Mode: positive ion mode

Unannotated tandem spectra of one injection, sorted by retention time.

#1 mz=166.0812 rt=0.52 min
Mz = [98.977,114.012,120.081,125.994,134.015,143.997,148.078,149.050,159.992]
ab = [48,84,999,63,67,106,53,82,43]

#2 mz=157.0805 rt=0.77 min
Mz = [106.993,125.004,131.016,133.031,133.979,134.027,138.028,148.971,157.083]
ab = [59,59,88,79,164,121,111,65,999]

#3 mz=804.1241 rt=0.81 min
Mz = [181.086,183.063,183.098,184.100,203.971,346.967,351.966,391.989,408.041,429.958,433.260,476.882,489.402,501.364,531.911,545.908,584.462,622.023,644.016,645.041,665.900,700.000,704.635,708.729,716.342,729.968,769.092,801.229]
ab = [108,69,999,120,60,63,72,78,48,60,57,90,72,99,60,69,54,48,208,54,51,81,57,60,87,51,51,48]

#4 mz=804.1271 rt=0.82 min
Mz = [83.020,134.998,181.085,182.228,183.100,184.110,300.063,303.043,308.895,336.823,411.418,417.845,424.464,424.931,436.040,446.931,463.938,473.430,506.837,537.339,552.393,559.759,577.456,591.949,620.970,629.951,644.016,644.074,645.176,645.809,659.474,679.704,681.365,760.763]
ab = [52,67,96,44,999,179,57,54,62,60,83,54,47,52,47,96,57,88,49,80,60,57,91,83,57,62,140,80,57,47,62,70,47,44]

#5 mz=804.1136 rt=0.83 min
Mz = [180.059,181.080,182.028,182.088,183.098,184.102,208.872,319.009,322.833,350.369,355.368,424.863,459.546,494.089,497.831,551.050,561.810,564.752,592.994,613.370,617.872,624.858,644.012,646.019,651.037,660.592,674.203,722.680,747.495,754.002]
ab = [50,275,77,72,999,39,55,74,37,35,55,39,39,44,59,48,44,39,37,46,59,61,271,57,70,39,96,42,39,37]

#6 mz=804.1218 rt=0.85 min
Mz = [181.081,183.100,184.094,185.038,187.054,318.034,351.168,409.866,420.517,494.943,496.007,502.936,515.407,530.758,531.008,551.844,588.630,588.884,594.969,623.042,638.034,641.995,644.011,644.997,648.888,649.820,651.212,663.942,671.923,683.470,705.982,716.868,766.016]
ab = [270,999,48,44,29,30,36,22,37,32,33,29,39,43,39,33,25,29,26,36,28,25,149,30,26,28,23,30,30,26,40,33,34]

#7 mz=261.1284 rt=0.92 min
Mz = [95.085,125.095,141.049,150.970,208.917,235.088,255.036,261.130]
ab = [59,65,62,55,62,65,55,999]

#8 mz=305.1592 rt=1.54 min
Mz = [91.053,99.079,113.133,137.060,138.068,152.049,169.063,195.964,207.014,210.179,213.074,241.996,248.948,252.996,255.045,268.916,286.191,305.156]
ab = [94,60,57,51,193,97,54,75,54,54,72,85,78,160,78,48,94,999]

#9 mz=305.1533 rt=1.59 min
Mz = [123.037,137.060,142.022,171.015,183.055,189.121,196.068,210.948,226.062,233.953,241.063,276.110,295.048,303.190,303.247,305.156]
ab = [81,125,108,119,78,91,78,75,58,119,78,71,71,58,88,999]

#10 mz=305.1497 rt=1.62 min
Mz = [82.946,123.038,137.059,144.092,165.055,184.929,188.020,219.014,247.001,259.028,261.029,280.956,283.992]
ab = [239,261,999,185,195,282,282,239,228,239,228,174,326]

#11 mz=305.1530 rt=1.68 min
Mz = [119.018,137.062,138.058,167.067,182.073,211.109,230.994,252.014,272.026,276.042,286.142,292.964]
ab = [232,999,209,194,217,124,147,170,178,155,155,217]

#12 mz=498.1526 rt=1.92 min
Mz = [115.041,154.083,170.074,185.081,194.059,203.008,206.047,209.081,210.893,215.105,220.108,235.100,238.128,260.949,264.055,296.107,297.144,301.058,317.129,325.008,367.104,374.998,379.056,394.987,403.103,405.995,428.986,437.148,439.191,442.021,481.042]
ab = [343,208,250,999,291,208,187,229,177,281,416,323,219,177,229,208,375,219,177,166,177,281,333,166,229,291,239,250,364,177,198]

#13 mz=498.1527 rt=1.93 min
Mz = [115.039,126.062,127.038,170.054,171.031,185.079,192.974,203.906,206.055,215.020,253.962,258.995,266.959,279.109,310.959,317.089,349.995,350.051,449.230,453.977,459.193,461.093,491.030,496.222,498.152]
ab = [158,202,166,193,202,999,254,219,202,237,237,210,140,193,140,237,245,210,193,307,140,324,166,219,639]

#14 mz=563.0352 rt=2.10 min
Mz = [107.049,116.016,132.970,167.036,191.155,263.013,272.034,274.030,290.007,293.013,294.005,294.923,295.014,323.144,325.172,334.040,335.910,375.232,381.013,393.940,413.103,415.367,449.505,453.945,457.499,458.980,474.968,479.214,483.977,492.992,497.498,500.983,522.054,560.078]
ab = [76,80,55,90,83,69,59,59,76,999,104,107,169,62,69,59,86,86,62,69,73,100,80,97,97,83,55,107,66,73,62,104,76,73]

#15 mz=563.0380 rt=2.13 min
Mz = [110.067,114.064,193.050,197.089,201.071,206.052,241.002,250.005,265.149,267.966,271.031,272.038,288.912,292.961,293.012,294.015,295.016,295.142,311.030,323.193,324.015,334.037,339.959,355.024,363.012,404.041,436.011,436.929,443.047,446.035,447.930,450.501,455.018,483.053,493.041,508.604]
ab = [27,33,28,33,25,34,25,24,31,32,102,45,30,38,999,122,78,41,67,35,34,34,28,31,38,31,27,27,31,25,27,29,28,30,35,39]

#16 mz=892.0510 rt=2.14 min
Mz = [116.027,156.010,157.012,271.030,272.027,273.043,289.938,291.976,294.015,314.996,317.102,345.003,353.955,363.011,369.808,433.978,462.342,478.007,490.963,540.004,558.023,592.934,603.999,607.886,609.982,620.321,620.930,622.025,622.122,623.035,627.182,634.941,696.194,734.535,746.332,888.002]
ab = [48,162,81,339,62,73,121,40,76,69,54,38,69,41,54,57,48,93,48,66,45,40,38,45,50,40,38,999,48,128,66,41,41,38,38,40]

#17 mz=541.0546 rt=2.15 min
Mz = [156.011,157.012,158.992,169.952,229.087,231.005,257.063,257.140,267.905,271.031,272.032,273.027,275.025,283.135,284.101,300.053,320.907,324.240,332.942,344.268,346.986,363.012,374.141,398.973,419.975,421.659,493.143]
ab = [315,48,31,39,31,26,27,31,30,999,167,39,26,47,22,24,34,50,32,31,22,30,39,23,32,35,23]

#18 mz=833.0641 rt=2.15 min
Mz = [156.006,191.000,197.139,247.736,293.016,294.019,295.014,299.078,308.966,311.022,335.405,373.960,418.436,456.999,466.806,478.954,480.914,503.938,516.974,536.963,540.479,552.029,560.043,560.298,562.019,563.040,564.051,591.262,645.007,686.022,695.618,697.382,700.431,706.119,708.160,829.039]
ab = [40,42,40,63,999,130,118,38,42,109,53,40,38,40,44,50,44,52,40,46,44,50,57,46,42,92,42,46,42,40,75,59,40,48,46,75]

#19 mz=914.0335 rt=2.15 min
Mz = [160.061,283.032,292.934,293.014,294.018,295.009,295.145,302.355,311.015,327.996,384.896,409.187,419.456,438.220,447.999,461.950,524.929,538.097,541.024,557.733,565.265,586.906,628.988,644.007,647.344,649.550,670.944,727.007,740.211,746.007,758.033,766.883,824.409,834.011,898.865,911.899]
ab = [67,46,54,999,275,113,82,56,77,59,100,72,67,44,54,92,49,95,92,44,44,46,69,82,59,95,62,49,87,59,67,64,62,69,54,82]

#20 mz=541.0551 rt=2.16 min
Mz = [108.044,156.011,175.150,232.025,262.014,270.055,271.032,272.036,273.028,319.036,326.987,344.999,363.015,387.014,474.510,521.138,527.146]
ab = [34,250,36,21,23,23,999,147,42,21,33,39,39,22,21,23,24]

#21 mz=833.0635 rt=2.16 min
Mz = [168.088,179.094,217.966,271.034,279.173,293.013,294.019,295.010,295.039,311.034,311.885,327.000,360.105,385.192,387.446,415.954,478.998,483.985,500.083,505.427,515.872,560.531,563.038,563.211,586.823,606.989,645.955,648.031,656.251,672.990,716.900,722.684,738.368,748.998,777.493,799.111]
ab = [33,40,25,27,30,999,64,175,47,29,33,31,30,28,27,37,34,39,30,42,30,37,111,43,27,28,27,27,29,48,31,28,29,28,35,27]

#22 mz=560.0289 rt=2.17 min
Mz = [156.008,173.091,186.025,227.055,239.973,243.052,259.967,271.033,272.036,273.031,273.882,293.014,294.016,295.041,310.073,311.022,326.992,327.993,345.001,363.005,363.991,365.001,365.030,368.427,396.994,397.068,425.020,457.052,499.301,513.160,523.153]
ab = [46,83,48,39,72,48,48,150,35,41,35,999,89,44,59,181,37,39,107,85,41,61,35,50,54,41,52,48,52,52,46]

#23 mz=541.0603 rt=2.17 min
Mz = [108.046,115.039,156.009,157.126,179.116,241.090,268.121,271.033,272.033,273.032,322.966,326.994,349.012,380.838,391.023,401.940,492.115,495.149]
ab = [42,26,361,23,22,22,23,999,122,113,21,40,25,25,20,27,30,26]

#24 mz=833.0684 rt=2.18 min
Mz = [213.990,217.965,273.051,292.911,293.013,294.014,295.008,311.019,404.924,454.886,516.012,548.934,559.289,563.050,564.017,564.042,565.049,566.112,567.457,592.893,593.839,611.918,618.990,626.650,639.156,646.053,658.549,661.599,689.566,696.156,719.752,741.984,751.598,767.318,769.521,786.926]
ab = [44,32,40,37,999,143,92,144,27,28,36,33,37,165,28,40,37,44,25,35,27,31,31,33,28,40,27,32,27,27,37,36,36,31,41,35]

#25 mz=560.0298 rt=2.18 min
Mz = [156.010,171.073,207.139,214.988,238.042,264.908,271.043,272.035,277.114,287.118,291.014,292.969,293.011,294.019,309.116,311.030,314.998,316.994,324.183,332.955,341.939,351.175,357.071,359.064,363.002,364.100,373.138,442.527,445.007,463.960,491.680,503.064,517.552,522.172,523.590,542.839]
ab = [246,51,51,46,119,62,70,57,60,84,76,46,999,84,51,95,57,60,57,54,92,57,89,62,84,62,73,65,70,87,114,68,76,84,49,49]

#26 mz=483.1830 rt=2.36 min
Mz = [85.026,137.057,182.993,184.084,194.071,195.905,207.020,221.036,223.062,235.042,246.930,254.091,275.078,280.042,282.132,283.095,305.146,315.118,329.086,343.105,347.067,359.150,366.066,368.227,369.091,371.072,387.064,404.016,414.223,420.069,435.060,469.302,480.173,481.223,483.187]
ab = [73,81,75,86,53,50,81,58,50,50,45,40,43,45,45,65,58,40,73,68,45,65,60,73,50,43,78,70,58,40,60,50,55,103,999]

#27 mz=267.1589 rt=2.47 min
Mz = [169.085,180.982,187.877,191.028,203.062,208.057,217.008,238.080,267.157]
ab = [62,106,55,58,120,58,213,141,999]

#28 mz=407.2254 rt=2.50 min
Mz = [149.090,177.002,214.951,217.070,237.061,246.051,249.985,257.024,275.128,325.042,325.091,326.204,331.034,339.094,351.215,368.751,389.190,407.228]
ab = [85,85,59,65,72,88,94,85,176,111,94,111,55,81,88,65,62,999]

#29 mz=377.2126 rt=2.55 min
Mz = [107.043,129.067,130.968,160.047,163.075,165.009,166.086,167.067,195.114,204.073,204.924,219.021,230.006,237.021,267.928,270.934,273.045,284.927,287.135,312.092,324.384,335.012,377.213]
ab = [83,112,105,54,102,77,57,86,93,51,54,80,54,67,77,83,102,61,105,67,86,86,999]

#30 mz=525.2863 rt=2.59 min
Mz = [148.073,151.037,157.059,158.065,172.936,182.049,187.067,189.111,212.105,213.076,219.101,242.002,267.157,279.124,279.963,297.079,325.149,335.047,351.100,352.089,386.011,393.249,397.165,399.443,405.093,409.052,428.474,433.496,436.945,441.053,456.969,507.038,525.290]
ab = [75,66,44,68,80,41,51,61,114,70,270,44,61,39,46,58,53,39,53,83,83,53,44,49,44,56,53,58,56,56,53,61,999]

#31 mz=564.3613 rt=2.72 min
Mz = [89.059,133.087,177.111,182.035,195.960,221.137,223.088,257.040,291.040,297.025,312.992,352.955,353.108,356.987,357.053,363.439,376.663,400.674,403.215,409.072,410.026,438.077,449.221,451.940,460.989,495.295,503.992,505.129,523.659,529.333,540.647,542.616,544.309,547.332,548.330,564.361]
ab = [341,380,194,147,248,380,147,147,170,178,240,163,147,147,170,217,240,217,209,147,217,178,194,240,170,263,155,333,178,170,256,209,186,480,457,999]

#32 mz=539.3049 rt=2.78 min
Mz = [87.045,158.992,162.031,175.021,181.050,229.104,253.073,264.028,298.039,301.142,311.140,315.027,316.911,325.067,331.152,337.150,343.994,344.103,369.148,372.112,375.139,376.150,403.121,412.902,423.157,431.085,432.060,443.047,446.990,463.074,486.280,495.427,499.496,537.179,537.290,539.302]
ab = [54,43,38,50,113,61,50,50,52,61,43,45,38,39,39,45,57,38,48,38,84,54,38,41,48,50,45,47,65,39,45,45,47,208,72,999]

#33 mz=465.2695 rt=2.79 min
Mz = [137.057,151.031,153.127,154.131,161.012,161.093,164.996,168.065,175.996,187.060,264.070,265.099,286.167,295.104,313.090,359.248,375.959,377.095,392.013,399.044,418.166,448.057,463.242,465.267]
ab = [70,125,50,67,87,58,55,58,52,70,87,47,47,163,76,58,90,90,70,58,47,47,119,999]

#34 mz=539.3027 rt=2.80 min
Mz = [164.915,175.036,181.071,182.939,197.034,225.094,233.081,262.847,280.060,289.050,292.971,294.041,321.057,325.203,328.051,329.160,356.089,377.004,379.027,380.776,381.020,383.906,397.081,401.212,418.786,419.082,424.972,439.267,453.995,458.682,470.297,504.050,537.161,537.236,537.294,539.304]
ab = [40,28,36,60,47,38,35,38,33,41,38,38,29,35,64,31,52,28,28,60,29,41,38,40,31,43,31,35,41,85,67,41,66,28,90,999]

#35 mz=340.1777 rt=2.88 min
Mz = [134.926,137.135,152.057,158.993,183.979,184.102,195.063,198.991,202.899,210.921,233.115,236.965,248.100,249.071,254.071,270.019,297.091,298.957,305.173,340.179]
ab = [42,58,50,69,63,61,71,45,50,74,77,69,42,79,58,69,58,74,69,999]

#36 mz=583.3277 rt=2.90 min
Mz = [165.940,231.026,245.067,250.132,255.015,257.024,264.119,302.165,333.125,334.403,356.282,377.147,387.178,391.123,403.659,410.969,420.857,449.095,453.129,462.204,462.556,469.078,491.090,494.968,495.168,500.112,503.213,513.038,518.158,522.121,540.297,545.849,555.669,580.373,581.275,583.329]
ab = [37,30,36,30,39,37,44,37,32,39,37,37,39,36,46,47,29,42,75,34,44,37,39,29,34,30,47,52,36,30,37,37,49,30,30,999]

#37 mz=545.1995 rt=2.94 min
Mz = [167.069,172.073,209.015,263.080,296.099,301.013,305.031,307.160,321.028,324.881,333.131,345.938,359.174,360.206,365.134,367.026,368.033,383.141,386.975,388.062,388.112,405.012,431.027,433.942,443.107,447.671,453.060,463.008,479.983,492.448,495.074,508.137,530.439,542.008,545.198]
ab = [72,66,55,80,69,58,72,63,61,66,58,55,88,52,107,74,80,63,58,74,88,50,94,58,69,52,47,63,63,85,63,50,66,55,999]

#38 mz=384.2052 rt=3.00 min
Mz = [84.082,90.976,123.089,133.088,136.075,141.001,145.104,149.100,158.013,164.044,166.086,194.095,205.094,206.958,211.096,215.048,229.923,248.075,249.856,264.962,267.183,275.991,289.106,297.113,297.272,307.155,312.091,325.066,337.011,341.085,349.210,361.035,373.217,381.707,382.202,384.204]
ab = [37,35,29,48,31,37,41,46,34,34,40,34,28,48,35,37,34,56,50,50,31,35,44,43,34,29,38,32,41,28,53,32,84,69,54,999]

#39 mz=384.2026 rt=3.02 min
Mz = [89.018,89.054,115.076,125.020,140.077,156.137,168.990,193.058,196.126,221.961,227.013,229.032,236.907,283.087,295.146,310.997,314.175,323.131,326.171,339.951,348.111,368.186,375.132,381.702,384.205]
ab = [61,88,118,71,61,101,71,95,64,88,105,61,74,78,61,81,64,74,78,111,54,54,111,169,999]

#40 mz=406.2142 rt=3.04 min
Mz = [133.083,147.077,159.026,163.031,177.112,181.082,210.083,231.136,243.111,244.025,245.071,253.090,261.041,263.070,267.913,298.095,311.030,324.043,325.062,333.208,335.022,355.987,365.182,366.106,381.087,388.108,403.709,406.218]
ab = [161,101,74,71,91,74,108,77,74,57,67,64,81,135,61,128,131,71,98,81,77,74,81,98,54,67,67,999]
